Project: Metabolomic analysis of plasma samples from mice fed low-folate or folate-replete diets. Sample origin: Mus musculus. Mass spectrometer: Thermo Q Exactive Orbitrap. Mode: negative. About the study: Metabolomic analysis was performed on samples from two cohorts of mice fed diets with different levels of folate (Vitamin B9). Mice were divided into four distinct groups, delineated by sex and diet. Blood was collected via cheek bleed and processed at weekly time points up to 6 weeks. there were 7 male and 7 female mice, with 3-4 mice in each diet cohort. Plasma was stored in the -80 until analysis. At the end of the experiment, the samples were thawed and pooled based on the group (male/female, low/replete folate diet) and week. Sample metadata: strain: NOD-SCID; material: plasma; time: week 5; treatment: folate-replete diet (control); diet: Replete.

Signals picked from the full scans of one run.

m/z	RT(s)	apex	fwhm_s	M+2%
145.051	287	5.9e4	37	-
160.062	288	5.9e4	19	-
129.020	288	4.9e4	90	-
334.028	288	3.1e4	14	-
135.030	288	3.0e4	28	-
114.020	289	5.6e4	36	-
88.041	289	3.5e4	61	-
110.036	289	3.2e4	19	-
121.041	289	2.2e4	50	-
418.148	292	2.5e4	12	-
147.067	293	6.5e4	25	-
465.101	293	3.7e4	7	-
164.064	293	2.4e4	16	-
202.998	294	4.2e4	26	-
118.041	294	3.4e4	48	-
235.073	294	2.6e4	20	-
120.057	294	2.4e4	26	-
219.172	296	4.1e4	46	-
164.079	296	3.1e4	7	-
265.045	298	7.5e4	18	-
172.062	298	2.9e4	55	-
137.098	298	2.6e4	63	-
426.016	298	2.5e4	16	-
82.954	299	1.5e5	12	-
84.951	299	4.9e4	12	-
424.018	299	3.9e4	18	-
150.002	299	2.5e4	204	-
130.051	300	6.4e4	42	-
204.065	300	6.3e4	25	-
144.067	300	2.7e4	31	-
137.941	300	2.4e4	52	-
398.005	300	2.3e4	13	-
310.029	300	2.2e4	18	-
116.072	300	2.1e4	64	-
348.065	301	2.0e5	26	-
351.134	301	1.5e5	18	-
375.161	301	6.2e4	26	-
279.040	301	5.2e4	17	-
327.025	301	4.5e4	11	-
502.992	301	4.5e4	18	-
416.015	301	4.1e4	26	-
888.572	301	3.0e4	91	-
306.059	301	2.6e4	17	-
159.030	301	2.6e4	44	-
883.541	301	2.6e4	78	-
413.169	301	2.3e4	10	-
425.014	302	1.3e5	19	-
418.169	302	9.5e4	16	-
156.076	302	8.7e4	17	-
168.014	302	7.4e4	17	-
425.121	302	7.2e4	13	-
164.067	302	4.8e4	16	-
410.088	302	2.9e4	11	-
214.092	302	2.8e4	25	-
112.024	302	2.6e4	23	-
353.116	302	2.4e4	13	-
165.069	302	2.2e4	13	-
173.096	304	1.8e5	17	-
167.022	304	6.8e4	20	-
166.050	304	5.5e4	24	-
164.065	304	4.0e4	20	-
305.038	304	2.8e4	19	-
383.078	304	2.6e4	13	-
445.983	304	2.3e4	14	-
166.079	304	2.3e4	14	-
454.151	304	2.2e4	19	-
361.161	305	1.1e5	18	-
175.025	305	5.4e4	20	-
410.159	305	3.5e4	13	-
135.046	306	1.0e5	24	-
363.003	306	6.9e4	19	-
163.041	306	6.7e4	20	-
381.014	306	2.8e4	14	-
267.060	306	2.4e4	16	-
347.062	306	2.3e4	16	-
166.076	306	2.1e4	13	-
264.001	307	3.7e4	16	-
174.041	307	2.7e4	20	-
349.065	307	2.6e4	22	-
385.188	308	2.5e4	25	-
245.078	310	1.7e5	18	-
355.017	310	1.2e5	19	-
84.009	310	2.9e4	66	-
203.033	310	2.5e4	13	-
432.994	310	2.4e4	8	-
440.980	310	2.4e4	13	-
190.073	310	2.3e4	24	-
247.138	310	2.2e4	80	-
172.993	312	2.7e4	82	-
858.529	312	2.7e4	71	-
137.098	312	2.7e4	12	-
123.045	314	5.4e4	19	-
136.992	314	5.1e4	187	-
167.035	316	3.0e4	20	-
94.978	317	3.6e4	77	-
244.120	317	3.3e4	44	-
178.019	317	2.6e4	13	-
269.067	318	1.1e5	20	-
142.051	318	6.8e4	28	-
102.056	318	3.7e4	207	-
198.025	318	2.8e4	17	-
196.099	318	2.3e4	66	-
164.036	318	2.2e4	74	-
94.984	319	3.6e4	34	-
206.951	319	2.5e4	34	-
91.040	320	2.3e5	14	-
220.977	320	4.7e4	18	-
253.120	320	4.2e4	25	-
219.172	320	4.2e4	31	-
284.126	320	3.7e4	48	-
420.856	320	2.8e4	25	-
117.037	322	7.1e4	16	-
157.014	322	4.1e4	19	-
181.062	322	2.3e4	89	-
208.935	323	4.3e4	37	-
282.110	323	2.4e4	30	-
412.075	323	2.3e4	24	-
310.903	325	7.1e4	29	-
226.084	325	5.1e4	16	-
292.892	326	1.1e5	25	-
474.844	326	9.2e4	30	-
120.997	326	2.9e4	206	-
411.091	328	9.7e4	64	-
263.024	328	8.4e4	16	-
174.963	329	2.1e4	19	-
133.051	330	3.8e4	42	-
370.870	330	3.5e4	30	-
317.052	331	7.8e4	20	-
467.142	331	6.2e4	46	-
110.025	331	5.1e4	83	-
94.984	331	3.7e4	11	-
710.155	331	2.3e4	13	-
359.126	332	8.7e4	27	-
475.843	332	3.4e4	24	-
166.048	332	3.2e4	34	-
319.900	332	2.3e4	30	-
111.009	332	2.3e4	42	-
125.900	334	1.3e5	108	-
396.866	334	1.2e5	39	-
130.082	334	3.9e4	8	-
250.037	334	3.7e4	84	-
279.907	334	3.5e4	173	-
296.115	334	2.8e4	12	-
214.833	335	1.5e5	245	-
381.044	335	5.2e4	12	-
518.851	335	3.0e4	41	-
189.078	335	2.5e4	13	-
160.062	336	1.9e5	19	-
207.078	336	6.3e4	16	-
414.877	336	6.2e4	43	-
147.030	336	4.1e4	7	-
269.104	336	3.8e4	72	-
229.072	336	3.3e4	71	-
146.061	336	3.2e4	12	-
243.088	336	3.0e4	32	-
406.903	336	2.9e4	38	-
114.902	336	2.2e4	26	-
358.881	337	1.1e5	198	-
325.185	337	6.7e4	102	-
103.015	337	6.1e4	9	-
397.866	337	4.2e4	24	-
284.168	337	4.1e4	5	-
234.922	337	3.7e4	26	-
168.059	337	2.8e4	77	-
210.078	337	2.2e4	19	-
168.051	338	2.0e5	380	-
290.182	338	6.6e4	15	-
89.014	338	5.6e4	11	-
470.010	338	5.5e4	177	-
380.863	338	5.2e4	44	-
215.057	338	3.8e4	60	-
135.971	338	3.5e4	205	-
314.888	338	2.7e4	63	-
89.046	339	1.8e5	8	-
196.867	339	1.6e5	238	-
347.957	339	1.4e5	19	-
107.934	339	1.4e5	375	-
426.931	339	1.2e5	18	-
419.012	339	7.3e4	102	-
79.957	339	6.9e4	9	-
144.046	339	6.5e4	26	-
210.114	339	4.5e4	11	-
189.058	339	4.1e4	12	-
443.945	339	3.8e4	13	-
116.960	339	3.7e4	207	-
296.764	339	2.6e4	49	-
272.973	341	2.3e5	18	-
272.980	341	1.1e5	10	-
192.002	341	1.1e5	17	-
330.943	341	9.6e4	20	-
225.796	341	8.8e4	21	-
190.051	341	8.7e4	20	-
341.176	341	7.6e4	19	-
252.965	341	5.5e4	7	-
74.025	341	4.4e4	12	-
198.866	341	4.0e4	213	-
224.093	341	4.0e4	37	-
156.955	341	3.6e4	75	-
138.942	341	2.7e4	23	-
198.955	342	2.2e5	390	-
